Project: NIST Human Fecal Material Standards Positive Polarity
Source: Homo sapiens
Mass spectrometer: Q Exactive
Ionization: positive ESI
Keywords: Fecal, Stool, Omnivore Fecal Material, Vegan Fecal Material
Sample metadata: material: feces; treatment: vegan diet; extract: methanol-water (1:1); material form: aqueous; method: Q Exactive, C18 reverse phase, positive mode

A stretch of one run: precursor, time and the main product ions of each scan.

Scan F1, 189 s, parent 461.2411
very strong, above 50% of base peak at m/z 180.1026.
medium, 4-15% at m/z 140.0688 150.0589 157.0612 181.1059 305.1867.
weak, below 4% at m/z 70.0656 83.0858 84.0812 85.0650 86.0966 104.0531 120.0814 126.0920 133.0323 139.0508 168.1025 306.1901.

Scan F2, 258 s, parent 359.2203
very strong, above 50% of base peak at m/z 359.2201.
weak, below 4% at m/z 69.0704 81.0702 86.0967 91.0544 91.8876 109.1015 121.1015 133.1016 268.0335 341.1741.

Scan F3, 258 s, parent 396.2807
very strong, above 50% of base peak at m/z 396.2812.
strong, 15-50% at m/z 91.8878.
medium, 4-15% at m/z 81.0704 91.8905 94.0011 105.0700 107.0861 109.1015 112.9875 119.0860 120.8378 133.9119 135.1174 147.0269 199.0911 207.2603 224.7421 240.2362.

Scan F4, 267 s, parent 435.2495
very strong, above 50% of base peak at m/z 435.2488.
medium, 4-15% at m/z 67.0547 69.0703 81.0703 83.0858 91.8874 95.0859 96.9894 99.0808 109.1017 146.0609 147.1171 149.0242 195.0658 215.1802 254.9002 343.9083 384.8555.

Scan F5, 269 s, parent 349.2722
very strong, above 50% of base peak at m/z 349.2726.
medium, 4-15% at m/z 67.0547 72.0431 81.0339 81.0702 83.0857 89.0602 91.0546 91.8875 95.0859 97.1018 107.0859 119.0863 121.1014 163.0756 183.1757 295.2287 339.0988.

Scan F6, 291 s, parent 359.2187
very strong, above 50% of base peak at m/z 359.2192.
strong, 15-50% at m/z 95.0859.
medium, 4-15% at m/z 81.0700 91.8880 97.0649 109.1016 121.1017 125.0967 133.1015 286.7262.

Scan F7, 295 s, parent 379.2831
very strong, above 50% of base peak at m/z 379.2838.
medium, 4-15% at m/z 91.8875 93.0703 95.0859 99.0443 107.0861 151.0972 161.1326 192.1945 217.8799 279.9623.
weak, below 4% at m/z 54.9853 69.0704 91.0547 111.1438 236.9755 303.0960 353.1992.

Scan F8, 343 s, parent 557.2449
very strong, above 50% of base peak at m/z 90.9769 421.2700.
strong, 15-50% at m/z 422.2732 489.2557.
medium, 4-15% at m/z 91.8890 423.2775 490.2621 557.2462.
weak, below 4% at m/z 62.9378 90.0830 174.7829 348.8697 453.1014.

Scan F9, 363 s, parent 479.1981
very strong, above 50% of base peak at m/z 343.2230.
strong, 15-50% at m/z 344.2263.
medium, 4-15% at m/z 165.0916.
weak, below 4% at m/z 345.2309.

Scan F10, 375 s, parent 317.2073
very strong, above 50% of base peak at m/z 317.2072.
medium, 4-15% at m/z 57.0705 81.0702 88.0738 95.0859 109.1016.
weak, below 4% at m/z 55.0550 69.9744 120.8373 149.9677 167.1941.

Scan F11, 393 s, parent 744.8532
very strong, above 50% of base peak at m/z 200.9532.
strong, 15-50% at m/z 64.9779 336.9279.
medium, 4-15% at m/z 91.8882 158.9646 268.9302.
weak, below 4% at m/z 59.0497 64.8956 132.1636 177.2166 212.9017 274.3229 342.9479 397.0045 443.8706 466.3719 587.3029 630.6528.

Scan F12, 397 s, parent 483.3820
very strong, above 50% of base peak at m/z 483.3813.
medium, 4-15% at m/z 453.3707.
weak, below 4% at m/z 64.9779 81.0702 91.8881 133.0864 212.0354 305.8538 389.4723.

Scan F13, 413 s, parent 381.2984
very strong, above 50% of base peak at m/z 381.2992.
medium, 4-15% at m/z 70.9185 95.0495 95.0859 107.0862 109.1018 113.0603 119.0863 145.0434 158.1674 184.1764 356.0046.
weak, below 4% at m/z 84.0218 127.9902 178.9832.

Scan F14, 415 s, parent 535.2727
very strong, above 50% of base peak at m/z 535.2728.
strong, 15-50% at m/z 299.0627.
medium, 4-15% at m/z 57.0703 127.0700 133.0867 149.0452 167.0558 265.2203 271.2871 274.0006 282.2803 312.7342 323.2526 399.2816 434.2411 476.2617.

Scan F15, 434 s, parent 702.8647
very strong, above 50% of base peak at m/z 226.9521.
strong, 15-50% at m/z 90.9769 158.9645.
medium, 4-15% at m/z 91.8881 362.9272 388.9418.
weak, below 4% at m/z 51.9114 56.9790 59.0498 74.0965 85.0813 108.9082 129.8558 152.8451 173.8605 345.1060 518.7953 610.3585.

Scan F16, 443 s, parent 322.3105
very strong, above 50% of base peak at m/z 322.3110.
medium, 4-15% at m/z 69.0703 86.0967 112.0759 186.1873 250.3116 259.0850 265.1059.
weak, below 4% at m/z 67.0547 83.9564 101.1289 130.1494 155.0589.

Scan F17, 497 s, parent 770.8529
very strong, above 50% of base peak at m/z 90.9769 158.9645 226.9521.
medium, 4-15% at m/z 227.9554 362.9274.
weak, below 4% at m/z 159.9681 294.9403 430.9147.
